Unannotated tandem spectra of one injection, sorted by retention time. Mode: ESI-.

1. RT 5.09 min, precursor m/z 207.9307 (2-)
82.0396:945 / 87.9240:9141 / 96.9586:905 / 103.9191:10000 / 104.9269:1581 / 105.9347:1647 / 118.9424:1085 / 140.0452:977 / 179.9346:2472 / 181.0503:1556

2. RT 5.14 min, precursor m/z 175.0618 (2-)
65.0135:2422 / 105.0447:2401 / 106.0399:2671 / 107.0239:2028 / 121.0396:3804 / 132.0560:2218 / 133.0394:2455 / 134.0349:5625 / 148.0507:10000 / 175.0620:5166

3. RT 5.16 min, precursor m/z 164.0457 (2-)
65.0134:3289 / 65.9973:5688 / 82.0397:3528 / 91.0290:6377 / 95.0239:3428 / 96.9589:4238 / 120.0556:7031 / 122.0348:3862 / 137.0348:10000 / 164.0454:7080

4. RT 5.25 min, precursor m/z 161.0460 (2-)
65.0133:2595 / 65.9972:1499 / 91.0287:2297 / 98.0235:1910 / 106.0396:1591 / 119.0236:1614 / 121.0269:1555 / 132.9798:2661 / 134.0346:10000 / 161.0462:3574

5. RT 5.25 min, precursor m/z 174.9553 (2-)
65.0132:411 / 91.0288:245 / 107.0235:262 / 118.9650:2089 / 121.0393:349 / 133.0395:294 / 134.0349:612 / 146.9601:10000 / 148.0506:1157 / 174.9552:1011

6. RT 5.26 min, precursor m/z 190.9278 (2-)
58.9577:803 / 70.3401:285 / 87.9241:547 / 102.9475:10000 / 111.0076:611 / 121.0396:300 / 121.0507:593 / 146.9375:2922 / 148.0498:427 / 164.0453:477

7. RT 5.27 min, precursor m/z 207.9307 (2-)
87.9241:8032 / 96.9585:1011 / 103.9190:10000 / 104.9267:1209 / 105.9343:1261 / 106.0397:1473 / 109.0393:767 / 123.9447:1019 / 179.9350:2140 / 181.0501:822

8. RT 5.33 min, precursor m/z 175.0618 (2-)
65.0133:2394 / 91.0290:1970 / 106.0398:2754 / 118.0398:2139 / 121.0396:2695 / 133.0396:2842 / 134.0349:5273 / 146.9602:2097 / 148.0506:10000 / 175.0616:5605

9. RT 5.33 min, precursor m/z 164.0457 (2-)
65.0132:3271 / 65.9971:4246 / 82.0396:3196 / 91.0289:5049 / 95.0236:3267 / 96.9586:3259 / 120.0555:4929 / 122.0346:3352 / 137.0345:10000 / 164.0454:6006

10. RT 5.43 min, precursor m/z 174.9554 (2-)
65.0133:337 / 106.0398:263 / 107.0244:266 / 118.9651:2228 / 121.0400:277 / 133.0396:434 / 134.0348:615 / 146.9601:10000 / 148.0506:1157 / 174.9555:961

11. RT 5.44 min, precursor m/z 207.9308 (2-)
82.0402:749 / 87.9241:9009 / 88.9318:1153 / 103.9190:10000 / 104.9274:799 / 105.9347:934 / 106.0402:977 / 123.9446:1034 / 179.9364:1342 / 181.0504:773

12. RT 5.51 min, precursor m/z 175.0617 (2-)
65.0133:3354 / 91.0292:2263 / 105.0445:2317 / 106.0398:3298 / 121.0395:3093 / 133.0394:3035 / 134.0345:4961 / 146.9598:2351 / 148.0504:10000 / 175.0620:4216

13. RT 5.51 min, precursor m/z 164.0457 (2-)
65.9972:5674 / 82.0399:5356 / 91.0287:6387 / 96.9586:4639 / 120.0557:6685 / 121.0390:4475 / 121.0503:3940 / 122.0345:4585 / 137.0351:10000 / 164.0454:9233

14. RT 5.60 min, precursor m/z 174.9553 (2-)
65.0133:286 / 106.0395:297 / 118.0400:217 / 118.9650:2124 / 121.0394:433 / 133.0396:339 / 134.0349:591 / 146.9601:10000 / 148.0505:1009 / 174.9551:859

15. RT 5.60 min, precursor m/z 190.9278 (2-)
58.9577:741 / 87.9241:748 / 102.9475:10000 / 107.0240:306 / 111.0076:671 / 121.0394:356 / 121.0507:884 / 146.9376:2578 / 148.0503:352 / 164.0451:623

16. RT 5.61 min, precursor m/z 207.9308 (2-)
82.0397:807 / 87.9241:9829 / 103.9190:10000 / 104.9267:1471 / 105.9348:897 / 106.0398:1837 / 123.9451:981 / 136.0502:1564 / 179.9346:1154 / 181.0519:1076

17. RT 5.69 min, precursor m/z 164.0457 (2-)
65.9974:4163 / 82.0396:4871 / 91.0290:6372 / 96.9590:4761 / 120.0556:6606 / 121.0396:4395 / 121.0507:5322 / 122.0350:6001 / 137.0346:10000 / 164.0449:7046

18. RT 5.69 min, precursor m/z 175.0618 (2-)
65.0131:3425 / 91.0290:2539 / 105.0447:1914 / 106.0399:2089 / 121.0396:2219 / 132.0556:2479 / 133.0396:2983 / 134.0350:5234 / 148.0505:10000 / 175.0627:4951

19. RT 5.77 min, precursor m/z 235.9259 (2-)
87.9240:6538 / 88.9318:1372 / 102.9476:3616 / 103.9191:10000 / 106.0399:1377 / 145.9293:1158 / 146.9376:4368 / 164.9304:1298 / 190.9278:1117 / 218.0564:1243

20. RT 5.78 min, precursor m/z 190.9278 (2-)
58.9577:831 / 70.3397:279 / 87.9242:609 / 102.9475:10000 / 111.0077:541 / 121.0396:329 / 121.0506:754 / 146.9375:2588 / 148.0505:268 / 164.0447:399

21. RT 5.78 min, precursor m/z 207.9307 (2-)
82.0398:974 / 87.9241:9302 / 88.9316:727 / 103.9191:10000 / 104.9266:1277 / 106.0396:1616 / 118.9424:710 / 123.9454:1113 / 179.9349:1868 / 181.0504:1349

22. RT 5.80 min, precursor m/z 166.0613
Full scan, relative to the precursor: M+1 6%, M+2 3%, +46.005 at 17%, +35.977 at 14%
67.0289:4370 / 82.0397:7329 / 98.0235:5742 / 109.0396:10000 / 123.0558:5283 / 123.0665:7173 / 124.0505:9956 / 125.0345:5229 / 139.0504:8940 / 166.0613:8555

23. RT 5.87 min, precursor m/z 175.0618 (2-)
65.0133:2771 / 106.0398:2866 / 107.0232:1880 / 121.0391:2312 / 132.0550:1836 / 133.0394:2418 / 134.0350:4915 / 146.9595:1788 / 148.0505:10000 / 175.0617:4272

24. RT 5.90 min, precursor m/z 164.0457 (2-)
65.9972:6255 / 82.0399:6001 / 83.0239:5273 / 91.0289:7563 / 95.0238:4495 / 96.9588:4841 / 120.0551:5786 / 122.0343:5806 / 137.0348:10000 / 164.0452:6763

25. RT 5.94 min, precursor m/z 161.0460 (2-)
65.0131:4988 / 65.9973:1763 / 91.0289:2898 / 98.0233:2749 / 104.9851:2001 / 107.0238:2383 / 120.0191:1699 / 132.9794:3396 / 134.0346:10000 / 161.0458:4639

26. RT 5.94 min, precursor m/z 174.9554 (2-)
65.0131:285 / 102.9700:281 / 106.0400:219 / 118.9651:2338 / 133.0396:378 / 134.0347:496 / 146.9602:10000 / 148.0507:1016 / 157.0512:219 / 174.9553:1000

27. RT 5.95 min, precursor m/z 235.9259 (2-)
83.0239:826 / 87.9241:6460 / 88.9321:1703 / 102.9478:2991 / 103.9191:10000 / 106.0400:1110 / 116.9334:889 / 146.9375:4023 / 164.9300:1377 / 190.9275:1042

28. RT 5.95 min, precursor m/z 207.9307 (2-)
87.9242:9185 / 88.9327:646 / 103.9191:10000 / 104.9268:1472 / 105.9347:1114 / 106.0398:1639 / 118.9424:932 / 123.9448:1153 / 145.9303:607 / 179.9355:2135

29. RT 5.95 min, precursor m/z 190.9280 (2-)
58.9577:816 / 82.0398:379 / 87.9240:589 / 102.9476:10000 / 107.0238:388 / 111.0076:793 / 121.0506:984 / 146.9376:2773 / 148.0502:338 / 164.0451:536

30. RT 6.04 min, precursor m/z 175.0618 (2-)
65.0132:3440 / 91.0288:2634 / 105.0445:2600 / 106.0400:4126 / 107.0236:2764 / 121.0397:3623 / 133.0393:3533 / 134.0348:5825 / 148.0507:10000 / 175.0620:4790

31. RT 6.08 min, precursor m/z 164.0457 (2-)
65.9972:5181 / 82.0399:6255 / 83.0238:3911 / 91.0290:8936 / 95.0237:5244 / 120.0554:5410 / 121.0393:4380 / 122.0347:5190 / 137.0348:9966 / 164.0452:10000

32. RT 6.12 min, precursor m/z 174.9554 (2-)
65.0135:299 / 91.0290:223 / 106.0402:254 / 118.9651:2300 / 121.0396:337 / 133.0396:421 / 134.0349:537 / 146.9601:10000 / 148.0506:1027 / 174.9554:978

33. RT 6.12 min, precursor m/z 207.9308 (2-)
87.9241:9980 / 88.9320:989 / 103.9190:10000 / 104.9269:1393 / 105.9345:1262 / 106.0398:1313 / 118.9420:807 / 140.0448:789 / 179.9352:2158 / 181.0510:1400

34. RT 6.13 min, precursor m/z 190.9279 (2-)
58.9578:807 / 87.9240:645 / 102.9476:10000 / 107.0239:313 / 111.0074:765 / 121.0396:298 / 121.0508:787 / 146.9375:2549 / 148.0506:287 / 164.0454:394

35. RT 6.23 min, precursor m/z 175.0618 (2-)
65.0133:3586 / 91.0289:2517 / 106.0399:2979 / 118.0398:2079 / 121.0395:2126 / 132.0555:2595 / 133.0397:3513 / 134.0347:6265 / 148.0506:10000 / 175.0616:6313

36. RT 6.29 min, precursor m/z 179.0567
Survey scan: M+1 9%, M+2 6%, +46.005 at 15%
65.9972:4084 / 82.0399:6416 / 95.0236:3477 / 106.0398:3367 / 109.0394:10000 / 122.0346:3669 / 134.9868:4216 / 136.0507:6953 / 152.0453:6035 / 179.0565:3645

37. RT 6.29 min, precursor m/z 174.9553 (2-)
65.0133:283 / 102.9701:237 / 106.0398:234 / 118.9652:1995 / 121.0397:267 / 133.0396:334 / 134.0350:429 / 146.9601:10000 / 148.0505:893 / 174.9557:897

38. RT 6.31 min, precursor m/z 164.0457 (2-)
65.9972:4719 / 82.0398:5312 / 91.0289:5776 / 95.0237:4009 / 96.9586:4807 / 120.0556:6460 / 122.0345:4954 / 136.9308:3962 / 137.0345:10000 / 164.0448:6865

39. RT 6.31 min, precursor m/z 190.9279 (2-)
58.9577:848 / 82.0398:295 / 87.9240:649 / 102.9476:10000 / 107.0242:358 / 111.0076:894 / 121.0508:1038 / 146.9376:2417 / 148.0505:348 / 164.0449:506

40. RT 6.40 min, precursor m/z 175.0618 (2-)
65.0134:3142 / 105.0444:2317 / 106.0400:2639 / 121.0399:2810 / 132.0557:2896 / 133.0396:3452 / 134.0348:5737 / 146.9599:2651 / 148.0504:10000 / 175.0620:3425

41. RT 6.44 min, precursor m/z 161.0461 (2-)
65.0132:2583 / 65.9971:1708 / 91.0287:2832 / 98.0229:2211 / 119.0235:2291 / 120.0187:2137 / 121.0271:1765 / 132.9799:3079 / 134.0348:10000 / 161.0459:4138

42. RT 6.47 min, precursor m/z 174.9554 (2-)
65.0133:352 / 91.0290:243 / 106.0404:327 / 118.9651:2231 / 121.0397:283 / 133.0397:371 / 134.0350:512 / 146.9601:10000 / 148.0506:1041 / 174.9553:969

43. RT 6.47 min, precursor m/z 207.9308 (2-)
87.9241:9316 / 88.9316:816 / 103.9190:10000 / 104.9270:940 / 105.9350:829 / 106.0399:1481 / 118.9421:997 / 123.9450:995 / 179.9358:2079 / 181.0508:1309

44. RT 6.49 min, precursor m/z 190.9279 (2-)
58.9578:760 / 82.0397:339 / 87.9242:609 / 102.9476:10000 / 106.0397:385 / 107.0237:348 / 111.0077:754 / 121.0507:1047 / 146.9378:2720 / 164.0455:500

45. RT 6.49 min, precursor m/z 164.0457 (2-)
65.9972:4226 / 82.0397:5938 / 83.0239:5186 / 91.0290:6899 / 95.0235:4329 / 120.0553:3501 / 121.0506:4502 / 122.0346:5254 / 137.0349:10000 / 164.0445:6235

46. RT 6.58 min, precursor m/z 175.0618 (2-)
65.0133:3367 / 107.0235:2479 / 118.0400:2206 / 121.0393:3235 / 132.0552:2212 / 133.0393:3940 / 133.0508:2245 / 134.0346:4800 / 148.0507:10000 / 175.0622:6079

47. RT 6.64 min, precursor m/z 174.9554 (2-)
65.0133:301 / 105.0446:205 / 106.0397:297 / 118.9651:2119 / 121.0396:211 / 133.0396:386 / 134.0351:524 / 146.9601:10000 / 148.0507:912 / 174.9553:885

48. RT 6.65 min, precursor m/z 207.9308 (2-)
87.9241:9053 / 88.9320:884 / 103.9190:10000 / 104.9266:1107 / 105.9349:873 / 106.0396:1509 / 106.9421:892 / 123.9448:1133 / 179.9354:1696 / 181.0506:1981

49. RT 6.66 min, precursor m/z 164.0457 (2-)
65.0133:4043 / 65.9973:4675 / 82.0398:7578 / 91.0289:7969 / 95.0239:4924 / 120.0555:4270 / 121.0508:4812 / 122.0341:6104 / 137.0350:10000 / 164.0449:8975

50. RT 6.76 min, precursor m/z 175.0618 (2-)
65.0134:4504 / 105.0445:2588 / 106.0396:3154 / 121.0392:2983 / 132.0551:2384 / 133.0396:4590 / 134.0348:5825 / 146.9597:2642 / 148.0506:10000 / 175.0618:6333

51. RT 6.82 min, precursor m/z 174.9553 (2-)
65.0133:220 / 102.9700:214 / 106.0398:206 / 118.9651:2109 / 121.0397:280 / 133.0396:308 / 134.0348:464 / 146.9602:10000 / 148.0506:880 / 174.9552:928

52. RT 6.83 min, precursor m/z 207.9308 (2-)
82.0402:605 / 87.9241:8291 / 88.9318:890 / 103.9190:10000 / 104.9271:1338 / 105.9351:693 / 106.0399:1403 / 123.9451:673 / 179.9354:1720 / 181.0512:1232

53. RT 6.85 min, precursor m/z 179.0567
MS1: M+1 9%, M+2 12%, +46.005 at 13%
65.9970:4045 / 82.0397:10000 / 97.0394:3992 / 109.0391:6934 / 124.0505:3533 / 134.9865:4363 / 136.0502:7671 / 137.0459:4429 / 152.0453:7310 / 179.0559:4375

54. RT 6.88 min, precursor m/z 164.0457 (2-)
65.9973:5283 / 82.0400:6890 / 91.0294:6230 / 95.0239:4675 / 109.0397:4961 / 120.0555:5146 / 121.0509:5859 / 122.0344:5972 / 137.0350:9512 / 164.0448:10000

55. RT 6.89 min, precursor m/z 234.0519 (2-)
66.9945:168 / 82.0401:206 / 98.0235:7437 / 99.9963:180 / 114.9351:503 / 135.0185:261 / 136.0502:170 / 137.0350:1100 / 191.0461:348 / 234.0518:10000

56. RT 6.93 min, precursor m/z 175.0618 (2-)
65.0134:3232 / 91.0287:2507 / 106.0397:3376 / 121.0394:2617 / 132.0555:2791 / 133.0395:4065 / 133.0507:2378 / 134.0349:6191 / 148.0507:10000 / 175.0620:6226

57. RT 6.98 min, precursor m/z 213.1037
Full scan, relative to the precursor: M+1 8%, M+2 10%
122.0234:286 / 137.0346:4705 / 138.0405:369 / 153.0516:1427 / 166.1027:198 / 169.0912:1241 / 170.0975:2788 / 171.0672:190 / 195.0934:217 / 213.1037:10000

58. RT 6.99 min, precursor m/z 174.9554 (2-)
65.0134:363 / 106.0401:332 / 118.9651:2073 / 121.0396:332 / 132.0551:272 / 133.0395:405 / 134.0346:681 / 146.9601:10000 / 148.0505:1108 / 174.9554:875

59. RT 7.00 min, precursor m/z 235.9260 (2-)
83.0239:885 / 87.9242:5122 / 88.9318:1631 / 102.9475:2573 / 103.9191:10000 / 105.9349:737 / 106.0398:1315 / 116.9334:1309 / 146.9376:4106 / 190.9276:1143

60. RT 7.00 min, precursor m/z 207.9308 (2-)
68.0130:705 / 82.0399:931 / 87.9241:7993 / 103.9191:10000 / 104.9266:809 / 105.9345:694 / 106.0398:1764 / 118.9427:823 / 179.9349:1892 / 181.0507:2079

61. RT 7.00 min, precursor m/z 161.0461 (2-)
65.0134:3025 / 91.0291:3157 / 106.0395:1771 / 119.0236:1619 / 119.0598:1647 / 120.0553:1696 / 121.0266:2394 / 132.9795:2314 / 134.0346:10000 / 161.0459:4641

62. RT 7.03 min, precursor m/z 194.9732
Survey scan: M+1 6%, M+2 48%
65.0131:208 / 82.0400:390 / 83.0236:192 / 92.9278:381 / 106.0399:10000 / 124.0516:155 / 130.9917:349 / 153.9463:250 / 168.0559:309 / 194.9731:3518

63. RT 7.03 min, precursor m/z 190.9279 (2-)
58.9577:773 / 65.0132:552 / 87.9239:626 / 102.9476:10000 / 107.0242:658 / 111.0076:1038 / 121.0397:692 / 121.0508:2612 / 146.9376:2615 / 164.0454:817

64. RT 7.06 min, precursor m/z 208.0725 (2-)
105.0449:174 / 107.0362:248 / 122.0237:305 / 137.0346:5581 / 152.0455:2678 / 161.0712:179 / 165.0660:4548 / 181.0505:199 / 190.0615:420 / 208.0723:10000

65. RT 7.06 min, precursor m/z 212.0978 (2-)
122.0232:629 / 137.0346:5586 / 138.0411:411 / 152.0451:474 / 153.0518:1459 / 168.0848:783 / 169.0912:3245 / 170.0975:1023 / 178.0246:576 / 212.0972:10000

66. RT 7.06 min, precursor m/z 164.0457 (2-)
65.9974:4109 / 82.0399:6338 / 91.0287:5854 / 95.0238:4231 / 120.0555:4031 / 121.0394:4463 / 121.0509:4009 / 122.0346:6021 / 137.0348:10000 / 164.0452:5635

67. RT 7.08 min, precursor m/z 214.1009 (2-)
123.0268:613 / 137.0347:5389 / 138.0384:10000 / 139.0442:702 / 153.0516:1560 / 154.0555:2937 / 170.0954:4149 / 171.1011:7628 / 187.0621:763 / 196.0965:843

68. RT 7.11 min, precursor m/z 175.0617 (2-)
65.0132:3335 / 91.0287:2255 / 106.0402:3025 / 107.0239:2194 / 121.0398:3074 / 132.0556:3154 / 133.0396:3818 / 134.0349:5430 / 148.0505:10000 / 175.0619:5469

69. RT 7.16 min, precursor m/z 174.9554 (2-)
65.0131:364 / 105.0448:294 / 106.0401:358 / 118.9650:2162 / 121.0398:331 / 133.0396:439 / 134.0348:683 / 146.9602:10000 / 148.0505:1163 / 174.9552:1053

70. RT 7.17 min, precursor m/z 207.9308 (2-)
87.9241:1478 / 103.9191:1438 / 106.0286:321 / 106.0400:430 / 107.0364:484 / 122.0236:530 / 137.0345:10000 / 152.0455:4398 / 165.0660:8073 / 190.0613:762

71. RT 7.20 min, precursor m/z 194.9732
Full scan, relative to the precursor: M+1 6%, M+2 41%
82.0398:310 / 83.0240:221 / 92.9278:389 / 96.9589:213 / 106.0399:10000 / 127.0502:178 / 130.9916:294 / 153.9461:337 / 168.0559:285 / 194.9731:3647

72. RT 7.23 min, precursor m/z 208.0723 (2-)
82.0396:787 / 105.0451:561 / 122.0228:645 / 137.0347:5474 / 152.0449:2024 / 165.0661:4182 / 166.9562:536 / 181.0506:1493 / 190.0604:646 / 208.0729:10000

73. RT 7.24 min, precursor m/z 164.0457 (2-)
65.9973:5239 / 82.0399:7720 / 83.0239:6445 / 91.0292:7656 / 95.0238:5000 / 121.0394:5391 / 121.0508:5825 / 122.0347:5981 / 137.0349:9160 / 164.0453:10000

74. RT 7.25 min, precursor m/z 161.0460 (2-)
65.0132:3057 / 65.9973:2052 / 91.0287:2986 / 106.0399:1925 / 119.0603:1764 / 120.0554:1812 / 121.0267:1755 / 132.9798:3162 / 134.0346:10000 / 161.0460:4697

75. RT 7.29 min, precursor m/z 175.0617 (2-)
65.0133:4292 / 91.0289:2664 / 105.0444:2778 / 106.0400:3289 / 121.0392:3198 / 132.0556:2996 / 133.0396:3911 / 134.0351:6104 / 148.0507:10000 / 175.0619:5645

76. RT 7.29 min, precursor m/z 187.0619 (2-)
65.0131:2122 / 91.0290:1946 / 107.0489:1986 / 118.0395:1805 / 121.0510:3184 / 125.0960:2993 / 133.0395:3330 / 145.0506:1624 / 160.0504:10000 / 187.0614:5830

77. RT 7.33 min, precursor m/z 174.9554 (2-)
65.0132:562 / 105.0446:358 / 106.0398:444 / 118.9651:2058 / 121.0399:466 / 133.0396:622 / 134.0349:775 / 146.9601:10000 / 148.0506:1707 / 174.9551:916

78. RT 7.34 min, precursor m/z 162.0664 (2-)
65.0133:5967 / 67.0287:2598 / 91.0287:3679 / 109.0395:2139 / 120.0553:6597 / 121.0393:5850 / 121.0505:5400 / 135.0188:2323 / 135.0549:8257 / 162.0655:10000

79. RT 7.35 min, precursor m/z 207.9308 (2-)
82.0398:1111 / 87.9241:7920 / 88.9320:892 / 103.9191:10000 / 104.9268:1406 / 105.9348:843 / 106.0397:1483 / 137.0348:2034 / 179.9354:1642 / 181.0506:2279

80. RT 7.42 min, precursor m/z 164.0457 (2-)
65.0134:4407 / 65.9973:4927 / 82.0399:7046 / 91.0289:6787 / 95.0238:5132 / 121.0396:4170 / 121.0507:4585 / 122.0347:6499 / 137.0347:10000 / 164.0452:8018

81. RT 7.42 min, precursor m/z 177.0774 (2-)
65.0133:4497 / 81.0446:4084 / 82.0399:6523 / 106.0398:4524 / 108.0554:4822 / 134.0347:3191 / 135.0551:3350 / 150.0297:3574 / 150.0663:10000 / 177.0776:8721

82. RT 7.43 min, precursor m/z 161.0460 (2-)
65.0132:2854 / 65.9972:1769 / 91.0291:2435 / 118.0399:1431 / 119.0600:2015 / 120.0189:1511 / 121.0265:1509 / 132.9794:2520 / 134.0349:10000 / 161.0458:4521

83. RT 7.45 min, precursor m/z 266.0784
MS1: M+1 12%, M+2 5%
96.0077:362 / 97.0156:740 / 98.0235:3167 / 106.0392:145 / 129.0054:224 / 137.0349:757 / 163.0502:215 / 191.0452:507 / 192.0406:227 / 234.0518:10000

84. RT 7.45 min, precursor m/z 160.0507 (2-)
65.0133:1197 / 91.0290:2361 / 106.0400:1654 / 118.0397:1377 / 119.0241:1469 / 120.0427:975 / 131.9834:1598 / 133.0393:6396 / 133.0507:10000 / 160.0500:4238

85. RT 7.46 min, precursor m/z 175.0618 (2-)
65.0134:3149 / 91.0289:2068 / 106.0397:2678 / 121.0398:3052 / 132.0554:2363 / 133.0394:3743 / 133.0508:2578 / 134.0352:5225 / 148.0506:10000 / 175.0618:6167

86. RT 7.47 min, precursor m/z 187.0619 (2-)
65.0132:2563 / 91.0289:1425 / 107.0237:1602 / 121.0506:3159 / 125.0956:2476 / 133.0394:4329 / 145.0505:1879 / 146.0347:1434 / 160.0504:10000 / 187.0612:4666

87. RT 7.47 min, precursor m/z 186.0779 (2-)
65.0133:3237 / 106.0399:2493 / 117.0444:2230 / 120.0561:2888 / 121.0509:10000 / 132.0557:3826 / 144.0554:4373 / 145.0505:2754 / 159.0673:7896 / 186.0805:4946

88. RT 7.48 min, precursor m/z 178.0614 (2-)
82.0398:10000 / 83.0240:3706 / 109.0396:4019 / 119.0238:3994 / 121.0398:4609 / 135.0551:3618 / 136.0502:3806 / 151.0500:8550 / 151.0616:4243 / 178.0608:5059

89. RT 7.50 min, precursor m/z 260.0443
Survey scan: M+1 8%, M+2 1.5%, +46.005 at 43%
62.9630:878 / 76.9783:836 / 78.9578:4644 / 82.0400:138 / 93.9813:529 / 109.0048:10000 / 245.0195:198 / 260.0439:2390

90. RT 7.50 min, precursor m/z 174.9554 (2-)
65.0133:616 / 106.0399:447 / 118.9650:1750 / 132.0556:373 / 133.0395:592 / 133.0509:374 / 134.0350:995 / 146.9601:10000 / 148.0505:1635 / 174.9552:984

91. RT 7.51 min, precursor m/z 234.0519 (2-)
73.3105:175 / 73.3155:202 / 82.0396:233 / 96.0074:265 / 97.0155:369 / 98.0235:7534 / 114.9348:526 / 137.0347:1274 / 191.0448:462 / 234.0516:10000

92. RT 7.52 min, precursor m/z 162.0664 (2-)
65.0133:4890 / 65.9972:2097 / 67.0289:2432 / 91.0287:3618 / 120.0554:6548 / 121.0393:4490 / 121.0505:3354 / 132.0554:2239 / 135.0555:8062 / 162.0659:10000

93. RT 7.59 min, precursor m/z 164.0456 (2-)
65.9973:5786 / 82.0399:7573 / 83.0240:4568 / 91.0288:8232 / 95.0239:3909 / 121.0396:4512 / 121.0508:4915 / 122.0347:7544 / 137.0349:10000 / 164.0447:7041

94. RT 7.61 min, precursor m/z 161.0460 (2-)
65.0132:3708 / 65.9972:1989 / 91.0290:2991 / 106.0396:2047 / 119.0603:2034 / 120.0188:2120 / 121.0269:2478 / 132.9796:2754 / 134.0347:10000 / 161.0456:4355

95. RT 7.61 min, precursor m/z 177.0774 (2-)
65.0133:3516 / 81.0447:3457 / 82.0397:4619 / 106.0400:3953 / 108.0554:3391 / 109.0396:3535 / 134.0354:2744 / 135.0554:3096 / 150.0660:10000 / 177.0777:5669

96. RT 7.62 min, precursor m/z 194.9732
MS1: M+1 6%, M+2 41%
65.0133:224 / 82.0399:303 / 83.0242:238 / 92.9277:270 / 106.0399:10000 / 109.0395:196 / 124.0505:268 / 130.9912:280 / 168.0556:277 / 194.9731:3789

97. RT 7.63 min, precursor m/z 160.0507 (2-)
65.0133:1522 / 65.9972:989 / 91.0291:2072 / 106.0398:1768 / 118.0398:1152 / 119.0240:1815 / 131.9835:1334 / 133.0394:5674 / 133.0508:10000 / 160.0503:4458

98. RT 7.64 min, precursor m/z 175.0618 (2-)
65.0132:3320 / 91.0288:2090 / 105.0448:2190 / 106.0397:2725 / 121.0396:2324 / 132.0557:1912 / 133.0397:3777 / 134.0348:5469 / 148.0505:10000 / 175.0616:5547

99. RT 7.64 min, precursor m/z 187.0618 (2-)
65.0132:2161 / 65.9972:1732 / 91.0289:1669 / 119.0237:2035 / 121.0505:3474 / 133.0401:5020 / 145.0506:1785 / 146.0342:2104 / 160.0506:10000 / 187.0607:5034

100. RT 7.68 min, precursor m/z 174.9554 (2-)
65.0133:628 / 91.0288:426 / 106.0399:553 / 118.9651:2139 / 121.0396:508 / 133.0396:609 / 134.0348:909 / 146.9601:10000 / 148.0505:1896 / 174.9555:917

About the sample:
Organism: Homo sapiens
MS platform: Thermo Q Exactive HF hybrid Orbitrap
Preparation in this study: Stool homogenized in methanol with deuterated SCFA internal standards, derivatized, reversed-phase C18 (BEH, 1.7 um) LC, Q Exactive HF negative mode targeted PRM, quantified against a null-matrix standard curve.
Material: stool
Time: mid-childhood
Method: reversed phase C18, negative mode, targeted PRM, derivatized SCFA
Clinical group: no peanut allergy
Sample: treatment: control_mid-childhood
Title: Stool short chain fatty acid (SCFA) levels in peanut allergy
Repository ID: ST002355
